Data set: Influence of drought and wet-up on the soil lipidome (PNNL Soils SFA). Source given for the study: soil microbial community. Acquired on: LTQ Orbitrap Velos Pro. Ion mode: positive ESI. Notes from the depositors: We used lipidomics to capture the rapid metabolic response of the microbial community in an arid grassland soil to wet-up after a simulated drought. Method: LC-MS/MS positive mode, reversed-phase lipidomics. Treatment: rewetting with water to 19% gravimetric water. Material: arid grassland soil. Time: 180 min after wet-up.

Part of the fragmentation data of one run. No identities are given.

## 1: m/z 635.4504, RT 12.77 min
479.341 [4]
511.439 [7]
567.426 [23]
577.512 [8]
579.415 [5]
599.486 [8]
617.520 [100]
618.496 [9]

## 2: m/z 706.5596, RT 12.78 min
427.412 [8]
509.343 [5]
669.646 [7]
670.600 [9]
687.656 [85]
688.631 [100]
689.628 [4]

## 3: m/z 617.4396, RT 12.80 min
144.945 [12]
176.976 [100]
251.023 [9]
599.528 [7]

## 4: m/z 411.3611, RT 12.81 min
275.312 [5]
285.166 [6]
287.153 [4]
289.120 [36]
327.319 [6]
341.217 [7]
355.203 [22]
383.361 [6]
392.365 [6]
393.376 [100]
394.378 [4]

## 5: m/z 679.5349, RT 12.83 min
245.157 [11]
358.240 [9]
435.375 [7]
548.471 [15]
566.457 [100]
660.606 [5]
661.575 [17]

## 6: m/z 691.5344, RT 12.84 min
231.112 [11]
245.134 [4]
344.278 [9]
461.393 [11]
560.445 [19]
574.469 [5]
577.504 [6]
578.495 [100]
592.440 [35]
655.648 [5]
663.639 [5]
672.753 [16]
673.591 [41]

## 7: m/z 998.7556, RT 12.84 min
719.478 [6]
930.636 [8]
938.958 [5]
954.758 [5]
962.102 [5]
962.798 [13]
963.779 [5]
966.087 [6]
966.759 [17]
969.998 [4]
970.808 [4]
979.833 [42]
980.763 [100]
981.772 [15]

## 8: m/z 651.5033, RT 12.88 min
203.083 [7]
316.211 [8]
449.386 [26]
520.409 [15]
538.390 [100]
623.412 [4]
633.528 [11]

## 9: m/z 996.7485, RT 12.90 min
718.358 [8]
719.315 [8]
927.610 [7]
928.706 [11]
936.877 [9]
943.741 [8]
960.623 [23]
961.755 [14]
964.686 [18]
965.650 [10]
978.143 [34]
978.836 [100]
979.719 [43]
996.755 [63]

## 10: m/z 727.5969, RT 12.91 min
250.126 [14]
252.143 [5]
372.282 [5]
470.331 [4]
498.437 [8]
524.456 [5]
606.497 [18]
628.532 [13]
646.559 [100]
678.570 [19]
691.638 [6]
708.602 [19]
709.594 [40]
727.595 [14]

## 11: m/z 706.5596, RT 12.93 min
565.583 [5]
592.588 [6]
593.592 [11]
638.426 [9]
669.716 [5]
670.697 [10]
671.655 [4]
687.622 [46]
688.608 [100]
689.624 [13]

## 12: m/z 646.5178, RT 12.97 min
100.039 [4]
100.111 [4]
145.028 [6]
154.122 [8]
163.148 [5]
177.054 [100]
178.058 [34]
198.112 [8]
250.179 [6]
296.221 [4]
337.290 [4]
381.383 [23]
382.386 [13]

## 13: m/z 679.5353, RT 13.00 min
245.150 [14]
358.246 [9]
435.368 [8]
548.468 [14]
566.449 [100]
661.631 [9]

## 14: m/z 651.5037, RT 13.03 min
203.072 [8]
316.223 [8]
449.357 [26]
520.448 [13]
538.428 [100]
583.356 [5]
633.502 [12]

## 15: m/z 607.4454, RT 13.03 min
549.402 [100]
588.634 [11]
589.522 [30]

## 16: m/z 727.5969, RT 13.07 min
147.117 [21]
161.096 [16]
212.237 [8]
228.232 [6]
372.325 [100]
373.329 [36]
374.341 [7]
390.335 [4]
578.440 [12]
579.444 [8]

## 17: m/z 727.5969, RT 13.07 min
250.188 [6]
372.336 [100]
373.311 [32]
374.326 [11]
578.575 [22]
579.596 [9]
606.542 [7]
628.685 [5]
646.563 [44]
678.582 [8]
691.599 [14]
708.693 [39]
709.620 [92]
710.553 [9]

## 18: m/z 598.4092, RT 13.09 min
332.254 [11]
343.158 [8]
393.172 [23]
411.272 [33]
443.329 [9]
461.313 [28]
479.255 [22]
495.410 [9]
513.302 [70]
562.752 [9]
563.499 [9]
579.497 [12]
580.553 [100]
581.386 [78]

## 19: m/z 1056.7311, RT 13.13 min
592.386 [7]
643.417 [39]
661.417 [100]
891.781 [4]
1038.760 [35]

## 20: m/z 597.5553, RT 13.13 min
529.451 [9]
561.545 [9]
565.615 [5]
579.468 [100]
580.510 [51]

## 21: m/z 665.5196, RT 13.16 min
217.115 [9]
330.211 [8]
449.352 [9]
548.461 [15]
565.808 [11]
566.488 [100]
637.596 [4]
647.566 [11]

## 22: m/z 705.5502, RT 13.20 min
132.101 [8]
164.093 [5]
199.180 [30]
200.164 [5]
227.175 [15]
245.185 [34]
348.289 [8]
366.300 [7]
433.378 [100]
461.372 [84]
479.382 [6]

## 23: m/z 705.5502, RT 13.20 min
245.184 [13]
358.283 [8]
461.423 [9]
574.559 [13]
592.484 [100]
686.759 [5]
687.651 [18]

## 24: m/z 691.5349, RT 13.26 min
217.103 [8]
330.213 [7]
385.400 [11]
475.425 [11]
574.476 [15]
578.469 [10]
592.447 [100]
663.612 [4]
672.609 [5]
673.581 [22]

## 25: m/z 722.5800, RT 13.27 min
336.183 [5]
620.532 [4]
654.456 [9]
686.637 [11]
703.619 [32]
704.615 [100]
705.590 [23]

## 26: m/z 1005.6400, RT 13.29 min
311.164 [4]
424.212 [7]
555.375 [36]
614.494 [9]
632.470 [7]
761.518 [12]
779.602 [15]
874.686 [11]
892.065 [13]
892.679 [100]
977.769 [14]
987.151 [6]
987.814 [20]

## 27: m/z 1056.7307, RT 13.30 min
592.476 [6]
643.408 [32]
647.441 [7]
661.412 [100]
1020.823 [5]
1038.800 [53]

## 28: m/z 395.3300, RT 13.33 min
133.101 [3]
145.101 [5]
147.117 [5]
159.117 [6]
173.132 [2]
251.179 [3]
269.190 [3]
269.226 [4]
293.226 [5]
307.242 [3]
311.237 [10]
325.252 [2]
377.319 [17]
395.333 [100]

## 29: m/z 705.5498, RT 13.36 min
245.112 [15]
358.227 [9]
461.384 [9]
574.435 [15]
592.427 [100]
686.582 [7]
687.572 [27]

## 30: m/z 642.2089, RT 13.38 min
147.064 [5]
223.062 [11]
237.079 [43]
266.998 [15]
281.050 [28]
283.261 [6]
285.009 [11]
299.059 [7]
341.017 [20]
355.070 [100]
359.026 [7]
374.238 [5]
429.086 [6]
624.567 [7]

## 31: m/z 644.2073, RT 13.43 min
223.069 [7]
355.098 [14]
356.078 [10]
357.030 [18]
371.062 [18]
372.145 [13]
373.087 [30]
445.215 [7]
447.158 [21]
579.161 [6]
595.080 [100]
609.138 [18]
625.454 [10]
626.530 [14]

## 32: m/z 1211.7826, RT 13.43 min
536.417 [22]
676.457 [11]
713.322 [32]
823.603 [28]
826.476 [64]
935.474 [7]
936.570 [78]
937.230 [6]
1055.816 [5]
1083.014 [23]
1083.677 [100]
1179.650 [6]
1193.926 [22]

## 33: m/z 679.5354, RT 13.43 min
231.156 [10]
344.293 [8]
449.452 [8]
562.519 [14]
566.555 [4]
580.490 [100]
651.594 [4]
661.633 [6]

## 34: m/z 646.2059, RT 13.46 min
357.084 [23]
358.108 [13]
359.125 [15]
373.055 [25]
375.193 [20]
381.449 [9]
447.149 [9]
449.173 [15]
596.236 [18]
597.122 [100]
610.528 [11]
611.203 [17]
627.550 [27]
628.529 [52]

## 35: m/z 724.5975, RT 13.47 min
676.771 [6]
677.734 [6]
679.548 [100]
705.623 [8]
706.653 [26]

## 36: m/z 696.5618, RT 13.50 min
640.367 [7]
660.568 [11]
678.551 [100]
679.494 [12]
680.378 [6]

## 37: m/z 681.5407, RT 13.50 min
100.112 [6]
199.180 [8]
231.170 [8]
364.358 [11]
381.383 [30]
403.149 [92]
421.378 [26]
422.381 [67]
423.385 [65]
449.373 [26]
450.377 [78]
451.379 [100]
469.396 [5]
645.629 [99]

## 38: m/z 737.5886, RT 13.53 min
669.517 [5]
679.498 [26]
691.651 [5]
692.630 [5]
701.595 [14]
718.733 [36]
719.614 [100]
720.614 [8]

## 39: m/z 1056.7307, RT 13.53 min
592.470 [6]
643.440 [37]
661.408 [100]
1038.737 [29]

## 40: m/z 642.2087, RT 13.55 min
134.850 [5]
221.085 [5]
223.063 [15]
237.079 [41]
266.999 [16]
281.051 [24]
285.007 [12]
299.062 [8]
341.018 [21]
355.069 [100]
371.100 [6]
429.090 [6]
454.396 [5]
516.157 [5]

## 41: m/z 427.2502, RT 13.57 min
164.992 [5]
178.962 [57]
194.993 [12]
247.009 [80]
260.990 [92]
263.016 [19]
277.085 [10]
279.022 [13]
329.050 [100]
343.153 [7]
345.157 [12]
347.089 [11]
409.252 [29]
411.228 [5]

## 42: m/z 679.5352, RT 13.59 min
231.138 [18]
344.273 [14]
449.415 [13]
548.514 [12]
562.514 [10]
566.453 [100]
580.496 [70]
651.620 [5]
661.586 [5]

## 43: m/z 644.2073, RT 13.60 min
223.051 [10]
355.092 [10]
356.163 [12]
357.113 [31]
371.156 [19]
372.108 [13]
373.086 [31]
447.130 [19]
594.130 [10]
595.249 [100]
608.545 [13]
609.264 [13]
625.492 [28]
626.567 [59]

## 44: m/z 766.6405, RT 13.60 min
679.545 [89]
708.585 [22]
730.706 [12]
731.697 [9]
734.681 [4]
747.663 [19]
748.661 [100]
749.585 [35]

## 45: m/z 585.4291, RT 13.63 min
307.128 [11]
334.241 [8]
375.232 [5]
471.325 [63]
483.325 [27]
511.356 [5]
567.419 [100]

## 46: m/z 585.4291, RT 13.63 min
471.383 [18]
567.458 [100]

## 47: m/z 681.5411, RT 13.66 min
185.164 [14]
186.168 [8]
231.170 [11]
232.173 [8]
364.357 [9]
381.383 [48]
403.148 [15]
421.378 [40]
422.381 [88]
423.384 [100]
449.373 [25]
450.376 [65]
451.379 [78]
645.628 [50]

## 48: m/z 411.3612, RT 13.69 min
157.133 [8]
163.100 [5]
177.132 [4]
191.132 [4]
253.191 [6]
271.159 [4]
275.215 [9]
287.221 [4]
327.316 [5]
341.252 [6]
355.268 [6]
393.349 [88]
394.459 [7]
411.357 [100]

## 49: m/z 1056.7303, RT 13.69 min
592.440 [4]
629.430 [6]
643.390 [34]
647.522 [17]
661.433 [100]
891.850 [5]
1038.183 [5]
1038.827 [34]

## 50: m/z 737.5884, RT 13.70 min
669.388 [5]
679.656 [18]
701.626 [16]
718.744 [29]
719.638 [100]
720.568 [13]

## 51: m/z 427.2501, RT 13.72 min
164.985 [4]
179.001 [21]
180.980 [4]
194.996 [16]
197.011 [4]
210.990 [5]
247.063 [26]
261.079 [10]
263.058 [13]
265.074 [8]
277.073 [3]
279.089 [5]
329.141 [5]
427.250 [100]

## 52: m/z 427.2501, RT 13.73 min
164.949 [9]
178.914 [60]
194.947 [15]
223.042 [8]
246.965 [89]
261.004 [98]
263.039 [13]
277.040 [11]
279.047 [10]
329.048 [100]
343.253 [10]
345.018 [12]
347.050 [15]
409.352 [37]

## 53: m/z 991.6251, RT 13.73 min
283.126 [7]
311.085 [13]
424.194 [14]
479.407 [12]
497.430 [7]
513.286 [88]
642.498 [28]
660.408 [18]
789.515 [32]
807.472 [27]
902.583 [26]
920.625 [100]
963.695 [46]
973.716 [38]

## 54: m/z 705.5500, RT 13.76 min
231.153 [14]
344.256 [11]
475.421 [13]
574.481 [15]
588.488 [8]
592.484 [100]
606.479 [53]
677.565 [5]
687.605 [12]

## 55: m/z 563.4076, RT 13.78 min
341.186 [7]
371.206 [8]
427.268 [13]
439.270 [11]
495.354 [100]
545.459 [20]

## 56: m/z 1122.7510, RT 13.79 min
884.697 [56]
943.379 [19]
1090.877 [24]
1104.907 [100]

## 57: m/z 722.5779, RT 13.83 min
409.391 [4]
620.382 [7]
653.223 [5]
654.366 [13]
664.689 [4]
686.588 [10]
703.596 [17]
704.592 [100]
705.512 [35]

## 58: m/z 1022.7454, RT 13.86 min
173.128 [34]
201.123 [41]
296.198 [30]
314.207 [46]
368.349 [35]
396.347 [37]
397.243 [29]
427.289 [26]
465.367 [79]
496.313 [35]
550.456 [81]
578.452 [55]
591.385 [37]
609.396 [100]

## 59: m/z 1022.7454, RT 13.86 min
558.485 [5]
609.438 [33]
627.486 [100]
873.715 [4]
891.797 [6]
1004.821 [33]

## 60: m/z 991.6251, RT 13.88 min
283.062 [8]
311.064 [12]
424.211 [15]
479.364 [12]
495.202 [6]
513.273 [89]
642.455 [30]
660.499 [17]
789.465 [32]
807.469 [30]
902.579 [27]
920.578 [100]
963.653 [45]
973.700 [51]

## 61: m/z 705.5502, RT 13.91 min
231.106 [11]
344.245 [9]
475.392 [12]
574.424 [15]
588.474 [5]
592.428 [100]
606.522 [30]
677.603 [4]
687.564 [17]

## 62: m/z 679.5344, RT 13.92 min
136.061 [21]
185.165 [20]
213.160 [10]
231.170 [17]
336.289 [5]
421.378 [100]
435.393 [5]
449.373 [77]
463.389 [5]
467.385 [4]
577.529 [5]
637.550 [5]

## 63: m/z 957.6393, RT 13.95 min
249.094 [5]
277.078 [9]
390.212 [9]
479.312 [80]
497.378 [5]
642.454 [21]
660.423 [17]
755.525 [28]
773.523 [28]
844.618 [6]
868.586 [24]
886.640 [100]
929.710 [41]
939.718 [36]

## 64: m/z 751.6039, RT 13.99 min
456.410 [6]
474.438 [20]
475.433 [13]
512.366 [12]
513.415 [7]
691.652 [7]
693.538 [62]
705.851 [9]
706.662 [25]
715.607 [18]
719.723 [6]
732.885 [29]
733.669 [100]
734.629 [9]

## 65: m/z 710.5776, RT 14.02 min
513.452 [11]
516.502 [7]
530.473 [7]
674.705 [9]
692.613 [100]
693.587 [17]

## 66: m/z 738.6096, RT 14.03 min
132.102 [14]
184.073 [5]
199.180 [30]
200.164 [12]
227.175 [21]
245.186 [90]
421.379 [50]
427.290 [6]
449.373 [100]
466.400 [14]
467.384 [16]
534.462 [16]
580.470 [5]
665.558 [5]

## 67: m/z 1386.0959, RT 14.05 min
449.442 [10]
580.512 [6]
692.614 [5]
693.626 [100]
1350.164 [4]
1368.042 [25]
1368.941 [4]

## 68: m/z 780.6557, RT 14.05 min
245.071 [5]
409.397 [10]
521.406 [6]
692.677 [7]
693.551 [84]
722.550 [6]
744.667 [9]
762.613 [100]
763.552 [7]

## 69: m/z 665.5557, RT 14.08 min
200.124 [10]
313.197 [6]
384.334 [9]
401.361 [15]
449.376 [8]
466.410 [100]
534.476 [40]
552.383 [11]
580.478 [9]
609.398 [8]
629.516 [8]
646.884 [9]
647.580 [53]
648.525 [9]

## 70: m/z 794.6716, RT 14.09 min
693.621 [13]
734.528 [4]
748.744 [12]
758.681 [9]
776.656 [100]
777.526 [9]

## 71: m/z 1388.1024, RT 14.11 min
450.445 [15]
580.529 [11]
581.482 [27]
693.141 [32]
693.803 [63]
694.664 [100]
695.582 [78]
775.625 [19]
841.737 [11]
1218.952 [11]
1352.116 [25]
1360.726 [14]
1370.056 [58]
1371.129 [32]

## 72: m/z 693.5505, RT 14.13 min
132.102 [9]
199.180 [36]
200.164 [6]
227.175 [16]
245.186 [41]
336.290 [7]
354.300 [5]
421.378 [100]
449.373 [100]
467.384 [7]
534.462 [4]

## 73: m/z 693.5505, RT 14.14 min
245.128 [15]
358.230 [10]
449.364 [9]
562.454 [15]
579.851 [12]
580.507 [100]

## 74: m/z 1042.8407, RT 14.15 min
765.529 [8]
815.765 [4]
1006.899 [11]
1010.808 [11]
1024.818 [100]
1025.698 [11]

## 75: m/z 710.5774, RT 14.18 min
516.561 [9]
674.747 [9]
691.809 [5]
692.683 [100]
693.615 [23]

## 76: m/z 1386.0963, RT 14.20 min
421.504 [4]
449.363 [6]
454.338 [5]
580.661 [8]
665.786 [4]
675.534 [6]
692.760 [20]
693.607 [100]
707.678 [4]
1350.074 [7]
1368.107 [24]
1369.025 [11]

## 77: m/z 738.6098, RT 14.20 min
132.102 [16]
184.073 [6]
199.180 [37]
200.164 [13]
227.175 [23]
245.186 [100]
336.290 [8]
380.317 [7]
403.367 [5]
421.378 [64]
449.373 [74]
466.399 [12]
467.383 [11]
534.462 [7]

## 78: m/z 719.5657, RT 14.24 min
245.131 [11]
358.253 [8]
475.416 [9]
588.531 [13]
606.446 [100]
691.573 [4]
701.586 [9]

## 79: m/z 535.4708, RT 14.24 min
123.116 [5]
219.208 [7]
237.157 [29]
293.195 [6]
341.159 [7]
343.150 [11]
399.213 [12]
411.353 [12]
461.438 [6]
465.284 [5]
467.298 [100]
479.415 [6]
516.688 [6]
517.430 [39]

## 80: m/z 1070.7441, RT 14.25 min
592.374 [5]
643.452 [40]
657.574 [14]
661.470 [100]
675.476 [33]
905.689 [6]
1052.828 [37]
1053.766 [4]

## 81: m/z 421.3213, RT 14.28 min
127.103 [11]
128.054 [8]
155.044 [6]
157.057 [11]
217.072 [12]
275.059 [7]
276.103 [17]
277.069 [20]
294.114 [7]
295.104 [10]
375.334 [6]
385.331 [15]
393.379 [14]
403.345 [100]

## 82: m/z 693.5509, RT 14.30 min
245.169 [16]
358.266 [9]
449.398 [8]
562.486 [14]
580.493 [100]
675.544 [6]

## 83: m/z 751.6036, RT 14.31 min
683.443 [5]
693.697 [24]
705.592 [5]
706.569 [7]
715.612 [13]
732.792 [17]
733.651 [100]
734.629 [8]

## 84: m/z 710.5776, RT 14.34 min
674.676 [9]
692.611 [100]
693.526 [9]

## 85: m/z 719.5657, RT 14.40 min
245.124 [14]
358.244 [8]
475.366 [11]
588.468 [14]
606.462 [100]
701.562 [8]

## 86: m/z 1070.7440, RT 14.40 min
592.388 [7]
643.448 [46]
647.391 [7]
661.419 [100]
675.512 [6]
905.698 [6]
1052.848 [30]

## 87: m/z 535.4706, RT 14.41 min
219.156 [10]
237.169 [29]
285.322 [8]
293.180 [8]
299.230 [67]
341.287 [11]
343.254 [9]
399.204 [14]
411.223 [14]
461.522 [8]
465.467 [6]
467.365 [100]
479.394 [7]
517.434 [41]

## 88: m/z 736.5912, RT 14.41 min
116.070 [17]
164.093 [4]
184.073 [5]
380.315 [100]
381.319 [21]
439.389 [27]
440.392 [7]
474.377 [7]
498.380 [6]
634.408 [5]
690.472 [59]
718.532 [6]
718.629 [5]

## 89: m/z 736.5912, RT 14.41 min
380.311 [29]
381.323 [12]
439.388 [9]
474.525 [4]
498.437 [4]
676.634 [5]
680.463 [4]
689.523 [11]
690.542 [28]
691.561 [4]
700.647 [10]
717.619 [33]
718.632 [100]
719.582 [19]

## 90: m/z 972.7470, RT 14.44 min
954.111 [27]
954.898 [100]

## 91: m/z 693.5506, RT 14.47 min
245.171 [16]
358.296 [13]
449.403 [11]
562.472 [20]
580.487 [100]
675.634 [10]
